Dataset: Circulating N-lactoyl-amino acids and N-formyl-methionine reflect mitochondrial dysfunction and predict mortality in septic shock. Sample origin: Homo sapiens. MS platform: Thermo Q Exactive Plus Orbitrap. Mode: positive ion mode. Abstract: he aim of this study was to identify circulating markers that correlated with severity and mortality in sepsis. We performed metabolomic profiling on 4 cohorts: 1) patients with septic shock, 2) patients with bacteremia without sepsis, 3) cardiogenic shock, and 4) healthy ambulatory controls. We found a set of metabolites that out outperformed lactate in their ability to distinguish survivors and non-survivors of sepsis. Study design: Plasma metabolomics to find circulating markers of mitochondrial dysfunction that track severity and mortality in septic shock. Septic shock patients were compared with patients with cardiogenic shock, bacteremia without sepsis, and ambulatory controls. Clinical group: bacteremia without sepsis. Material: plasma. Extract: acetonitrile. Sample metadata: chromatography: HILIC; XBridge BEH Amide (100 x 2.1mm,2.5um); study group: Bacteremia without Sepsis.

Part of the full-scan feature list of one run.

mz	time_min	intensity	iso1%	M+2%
380.361	1.90	4.7e4	-	-
170.071	1.90	4.2e4	-	-
348.019	1.92	5.6e4	-	-
798.539	1.92	5.4e4	-	-
182.081	1.92	5.3e4	-	-
267.052	1.94	2.5e5	-	-
178.090	1.94	2.2e5	-	-
245.057	1.94	1.8e5	-	-
173.071	1.94	1.3e5	-	-
132.068	1.94	9.8e4	-	-
219.096	1.94	9.7e4	-	-
245.087	1.94	6.7e4	-	-
89.071	1.94	4.8e4	-	-
481.348	1.94	4.5e4	-	-
283.026	1.94	4.4e4	-	-
845.656	1.94	3.9e4	-	-
114.091	1.96	6.5e5	-	-
223.054	1.96	5.9e5	-	-
200.103	1.96	3.8e5	-	-
270.127	1.96	2.9e5	12	-
283.122	1.96	2.5e5	-	-
224.061	1.96	1.5e5	-	-
902.816	1.96	1.2e5	-	-
265.194	1.96	1.1e5	-	-
256.175	1.96	1.0e5	-	-
161.018	1.96	1.0e5	-	-
198.033	1.96	9.8e4	-	-
184.170	1.96	9.4e4	-	-
253.133	1.96	7.2e4	-	-
252.116	1.96	6.8e4	-	-
227.175	1.96	6.0e4	-	-
188.128	1.96	5.7e4	-	-
181.043	1.96	5.2e4	-	-
178.035	1.96	4.7e4	-	-
168.066	1.96	4.0e4	-	-
195.123	1.98	5.0e5	10	-
300.202	1.98	1.8e5	-	-
158.060	1.98	1.0e5	-	-
283.175	1.98	8.4e4	-	-
245.194	1.98	4.3e4	-	-
582.424	1.98	4.3e4	-	-
327.008	1.98	4.0e4	-	-
118.086	2.00	8.6e5	-	-
239.149	2.00	3.3e5	10	-
344.228	2.00	2.0e5	-	-
482.295	2.00	1.2e5	-	-
258.066	2.00	8.9e4	-	-
291.218	2.00	8.1e4	-	-
240.181	2.00	7.2e4	-	-
231.190	2.00	7.0e4	-	-
147.055	2.00	6.6e4	-	-
247.052	2.00	5.9e4	-	-
190.065	2.00	4.7e4	-	-
562.327	2.00	4.5e4	-	-
850.783	2.00	4.1e4	-	-
246.185	2.00	3.8e4	-	-
98.060	2.02	8.6e4	-	-
224.057	2.02	4.9e4	-	-
72.044	2.02	4.5e4	-	-
388.254	2.04	1.5e5	-	-
196.154	2.04	1.2e5	-	-
239.048	2.04	8.0e4	-	-
199.180	2.04	6.9e4	-	-
228.232	2.04	6.5e4	-	-
296.135	2.04	4.9e4	-	-
243.182	2.06	8.7e5	12	-
151.097	2.06	8.2e5	8	-
125.107	2.06	7.1e5	8	-
207.110	2.06	6.5e5	11	-
230.186	2.06	4.9e5	-	-
143.118	2.06	3.8e5	-	-
84.081	2.06	3.3e5	-	-
244.191	2.06	2.7e5	-	-
417.286	2.06	2.0e5	27	-
101.071	2.06	1.7e5	-	-
173.078	2.06	1.6e5	-	-
264.211	2.06	1.4e5	-	-
223.084	2.06	1.4e5	-	-
258.218	2.06	1.2e5	-	-
298.097	2.06	1.1e5	-	-
255.147	2.06	1.0e5	-	-
432.280	2.06	8.6e4	-	-
165.066	2.06	8.6e4	-	-
234.162	2.06	7.7e4	-	-
256.263	2.06	6.7e4	-	-
103.050	2.06	6.1e4	-	-
167.118	2.06	6.0e4	-	-
522.223	2.06	5.5e4	-	-
174.112	2.06	5.4e4	-	-
133.086	2.06	4.9e4	-	-
887.564	2.06	4.5e4	-	-
168.123	2.08	2.2e5	-	-
904.591	2.08	2.1e5	-	-
396.239	2.08	1.7e5	-	-
876.799	2.08	1.4e5	-	-
98.060	2.08	1.1e5	-	-
89.060	2.08	8.8e4	-	-
135.080	2.08	5.9e4	-	-
199.108	2.08	4.9e4	-	-
171.113	2.08	4.8e4	-	-
167.107	2.08	4.3e4	-	-
628.537	2.08	4.1e4	-	-
159.970	2.08	3.9e4	-	-
302.244	2.08	3.9e4	-	-
186.126	2.10	1.9e5	-	-
185.122	2.10	1.7e5	-	-
77.038	2.10	9.0e4	-	-
903.820	2.10	8.4e4	91	-
185.118	2.10	7.9e4	-	-
173.129	2.10	6.5e4	-	-
848.769	2.10	5.8e4	-	-
129.052	2.10	5.6e4	-	-
200.005	2.10	4.7e4	-	-
170.092	2.10	4.4e4	-	-
213.116	2.12	3.0e5	11	-
101.035	2.12	9.8e4	-	-
780.455	2.12	8.8e4	-	-
226.180	2.14	2.2e5	19	-
185.138	2.14	1.2e5	-	-
344.271	2.14	6.3e4	-	-
228.113	2.14	5.2e4	-	-
578.245	2.14	4.8e4	-	-
483.297	2.14	4.4e4	-	-
850.783	2.14	4.0e4	-	-
212.129	2.16	1.5e5	-	-
333.144	2.16	1.4e5	-	-
188.103	2.16	1.2e5	-	-
245.050	2.16	1.2e5	-	-
119.060	2.16	1.1e5	-	-
468.244	2.16	9.3e4	-	-
307.202	2.16	8.7e4	-	-
289.249	2.16	7.5e4	-	-
313.154	2.16	7.0e4	-	-
496.279	2.16	6.7e4	-	-
94.065	2.16	6.3e4	-	-
346.286	2.16	6.2e4	-	-
478.197	2.16	5.8e4	-	-
585.266	2.16	5.0e4	-	-
744.296	2.16	4.3e4	-	-
95.086	2.16	4.1e4	-	-
182.081	2.16	3.9e4	-	-
572.370	2.16	3.7e4	-	-
546.355	2.18	5.1e5	-	-
80.050	2.18	5.1e5	-	-
159.076	2.18	3.2e5	-	-
330.264	2.18	3.0e5	-	-
384.079	2.18	2.4e5	20	-
480.345	2.18	2.0e5	-	-
302.215	2.18	1.9e5	-	-
85.028	2.18	8.3e4	-	-
123.047	2.18	6.9e4	-	-
250.093	2.18	5.4e4	-	-
880.590	2.18	4.8e4	-	-
506.360	2.18	4.8e4	-	-
878.810	2.18	4.7e4	-	-
781.458	2.18	4.6e4	-	-
567.324	2.18	4.4e4	-	-
284.139	2.18	4.0e4	-	-
440.337	2.18	3.9e4	-	-
118.068	2.18	3.7e4	-	-
217.107	2.18	3.5e4	-	-
597.287	2.20	7.9e5	-	-
104.071	2.20	5.8e5	-	-
510.355	2.20	4.4e5	-	-
261.065	2.20	3.9e5	-	-
508.376	2.20	2.6e5	34	-
570.356	2.20	1.6e5	41	-
156.077	2.20	1.5e5	-	-
194.104	2.20	1.3e5	-	-
512.268	2.20	1.2e5	38	-
126.895	2.20	1.0e5	-	-
550.387	2.20	7.2e4	-	-
128.071	2.20	6.3e4	-	-
548.371	2.20	6.2e4	-	-
462.202	2.20	5.9e4	-	-
268.145	2.20	5.9e4	-	-
166.086	2.20	5.2e4	-	-
622.228	2.20	5.1e4	-	-
905.834	2.20	5.1e4	-	-
329.005	2.20	4.6e4	-	-
81.070	2.20	3.5e4	-	-
496.302	2.22	2.5e5	27	-
274.118	2.22	2.2e5	-	-
167.074	2.22	1.9e5	-	-
164.074	2.22	1.6e5	-	-
75.055	2.22	1.6e5	-	-
124.897	2.22	1.1e5	-	-
438.297	2.22	8.3e4	-	-
520.299	2.22	6.4e4	-	-
620.230	2.22	5.3e4	-	-
206.067	2.22	4.5e4	-	-
317.150	2.22	4.4e4	-	-
418.322	2.22	3.7e4	-	-
508.340	2.24	1.0e5	-	-
478.330	2.24	8.2e4	-	-
243.134	2.24	5.1e4	-	-
154.063	2.24	4.8e4	-	-
158.056	2.24	3.4e4	-	-
169.097	2.26	9.9e5	10	-
340.248	2.26	4.5e5	23	-
547.358	2.26	1.8e5	-	-
511.359	2.26	1.3e5	-	-
442.353	2.26	1.2e5	25	-
566.321	2.26	1.2e5	-	-
416.336	2.26	1.1e5	39	-
359.221	2.26	1.0e5	-	-
124.083	2.26	7.5e4	-	-
382.200	2.26	5.6e4	-	-
316.266	2.26	4.5e4	-	-
285.181	2.26	4.3e4	-	-
499.320	2.26	3.6e4	-	-
279.102	2.26	3.5e4	-	-
130.159	2.28	4.5e5	9	-
495.327	2.28	2.8e5	-	-
499.348	2.28	2.5e5	-	-
177.066	2.28	2.1e5	-	-
249.160	2.28	2.0e5	19	-
483.327	2.28	1.7e5	-	-
658.287	2.28	1.5e5	53	-
471.197	2.28	1.3e5	20	-
450.051	2.28	9.5e4	-	-
316.229	2.28	5.4e4	-	-
276.199	2.28	4.4e4	-	-
582.423	2.28	4.2e4	-	-
212.165	2.28	3.9e4	-	-
118.086	2.30	6.2e5	-	-
468.308	2.30	3.6e5	31	-
127.087	2.30	1.5e5	-	-
991.672	2.30	1.2e5	48	-
580.409	2.30	9.5e4	-	-
331.267	2.30	6.9e4	-	-
599.284	2.30	6.5e4	-	-
483.989	2.30	5.9e4	-	-
757.270	2.30	5.4e4	-	-
328.248	2.32	6.2e5	21	-
386.290	2.32	5.9e5	-	-
86.096	2.32	2.1e5	-	-
560.311	2.32	6.7e4	-	-
123.092	2.32	6.2e4	-	-
313.085	2.32	6.1e4	-	-
520.380	2.32	5.9e4	-	-
486.123	2.32	5.6e4	-	-
232.169	2.32	5.5e4	-	-
818.636	2.32	3.8e4	-	-
183.113	2.34	1.0e6	9	-
494.324	2.34	9.3e5	-	-
542.323	2.34	7.5e5	31	-
478.293	2.34	6.7e5	27	-
554.393	2.34	5.4e5	32	6
480.309	2.34	3.3e5	28	-
482.360	2.34	2.6e5	27	-
496.378	2.34	2.4e5	29	-
388.306	2.34	2.3e5	-	-
122.081	2.34	2.3e5	-	-
104.107	2.34	2.1e5	-	-
598.290	2.34	2.1e5	-	-
130.086	2.34	1.7e5	-	-
412.305	2.34	1.3e5	30	-
558.295	2.34	1.2e5	-	-
578.391	2.34	1.2e5	29	-
488.983	2.34	9.3e4	-	-
194.081	2.34	7.0e4	-	-
229.055	2.34	6.6e4	-	-
510.392	2.34	6.2e4	-	-
186.013	2.34	6.0e4	-	-
327.008	2.34	5.2e4	-	-
122.096	2.34	5.1e4	-	-
392.288	2.34	4.9e4	-	-
600.283	2.34	4.6e4	-	-
410.290	2.34	3.9e4	-	-
262.069	2.34	3.8e4	-	-
549.034	2.34	3.7e4	-	-
141.102	2.34	3.7e4	-	-
238.107	2.34	3.6e4	-	-
322.130	2.34	3.5e4	-	-
251.178	2.34	3.5e4	-	-
816.622	2.34	3.5e4	-	-
502.293	2.36	9.9e5	28	-
315.236	2.36	8.0e5	28	-
482.324	2.36	6.8e5	-	-
416.316	2.36	6.6e5	34	-
534.295	2.36	6.0e5	31	8
454.293	2.36	5.2e5	-	-
136.039	2.36	3.4e5	-	-
464.283	2.36	2.4e5	-	-
175.048	2.36	2.3e5	-	-
227.058	2.36	2.0e5	-	-
184.016	2.36	1.8e5	-	-
154.050	2.36	1.7e5	-	-
414.321	2.36	1.4e5	35	-
338.232	2.36	1.4e5	-	-
462.267	2.36	1.1e5	25	-
241.093	2.36	1.1e5	-	-
496.370	2.36	1.0e5	-	-
548.275	2.36	9.7e4	-	-
524.275	2.36	9.7e4	32	-
124.076	2.36	9.2e4	-	-
547.036	2.36	8.6e4	-	-
147.003	2.36	8.3e4	-	-
337.142	2.36	8.2e4	-	-
574.317	2.36	8.2e4	-	-
85.028	2.36	7.8e4	-	-
528.309	2.36	7.2e4	-	-
490.981	2.36	5.9e4	-	-
542.042	2.36	5.7e4	-	-
307.238	2.36	5.5e4	-	-
141.066	2.36	5.0e4	-	-
251.128	2.36	4.5e4	-	-
155.081	2.36	4.3e4	-	-
270.043	2.36	3.7e4	-	-
74.096	2.38	7.4e5	-	-
160.097	2.38	2.0e5	-	-
259.177	2.38	1.4e5	-	-
151.061	2.38	1.3e5	-	-
360.101	2.38	9.4e4	-	-
246.181	2.38	7.8e4	-	-
269.059	2.38	6.4e4	-	-
223.105	2.38	5.5e4	-	-
339.134	2.38	5.4e4	-	-
162.055	2.38	4.9e4	-	-
168.113	2.38	3.5e4	-	-
274.183	2.40	9.1e4	-	-
147.076	2.40	4.6e4	-	-
595.349	2.40	4.1e4	-	-
268.176	2.40	3.9e4	-	-
145.061	2.42	3.4e5	-	-
318.254	2.42	1.5e5	-	-
387.293	2.42	1.3e5	-	-
384.274	2.42	1.3e5	-	-
504.307	2.42	8.7e4	-	-
251.077	2.42	8.1e4	-	-
516.306	2.42	7.6e4	-	-
328.187	2.42	6.9e4	-	-
152.028	2.42	6.8e4	-	-
148.097	2.42	6.5e4	-	-
389.309	2.42	5.8e4	-	-
137.046	2.42	5.1e4	-	-
235.173	2.42	5.0e4	-	-
311.070	2.42	4.8e4	-	-
676.372	2.42	3.7e4	-	-
490.291	2.42	3.6e4	-	-
157.097	2.42	3.6e4	-	-
168.066	2.44	2.8e5	-	-
129.066	2.44	1.7e5	-	-
104.992	2.44	1.4e5	-	-
150.055	2.44	1.3e5	-	-
500.276	2.44	1.2e5	28	-
170.081	2.44	8.7e4	-	-
476.275	2.44	8.0e4	-	-
236.165	2.44	7.6e4	-	-
135.044	2.44	7.1e4	-	-
134.081	2.44	5.1e4	-	-
112.051	2.44	4.1e4	-	-
202.107	2.44	3.5e4	-	-
106.086	2.44	3.4e4	-	-
184.108	2.47	2.6e5	-	-
145.097	2.47	1.7e5	-	-
455.296	2.47	1.2e5	-	-
109.032	2.47	8.8e4	-	-
602.243	2.47	7.1e4	-	-
189.127	2.47	5.7e4	-	-
558.247	2.47	3.8e4	-	-
228.113	2.51	6.0e4	-	-
96.044	2.53	3.1e5	6	-
167.079	2.55	2.0e5	-	-
218.154	2.57	7.7e4	-	-
288.119	2.57	5.2e4	-	-
172.040	2.59	8.5e5	7	7
158.092	2.59	5.5e5	6	-
302.233	2.59	4.9e5	16	-
111.020	2.59	9.7e4	-	-
504.276	2.59	5.2e4	-	-
184.097	2.59	4.1e4	-	-
122.069	2.59	3.7e4	-	-
312.217	2.61	5.8e5	-	-
127.087	2.61	4.1e5	6	-
102.066	2.61	3.9e5	4	-
234.043	2.61	2.4e5	8	-
305.157	2.61	2.2e5	13	-
330.227	2.61	1.2e5	19	-
140.082	2.61	7.4e4	-	-
192.160	2.61	6.6e4	-	-
498.288	2.61	6.6e4	27	-
265.116	2.61	5.1e4	-	-
336.216	2.61	4.3e4	-	-
155.154	2.61	4.0e4	-	-
112.018	2.61	3.9e4	-	-
172.040	2.64	1.1e6	6	5
150.058	2.64	4.8e5	-	-
86.060	2.64	4.6e5	5	-
533.325	2.64	4.4e5	25	-
230.114	2.64	8.8e4	-	-
256.025	2.64	8.0e4	-	-
188.014	2.64	6.1e4	-	-
218.007	2.64	5.9e4	-	-
140.068	2.64	5.4e4	-	-
646.206	2.64	3.8e4	-	-
220.058	2.64	3.8e4	-	-
195.116	2.64	3.7e4	-	-
719.378	2.64	3.5e4	-	-
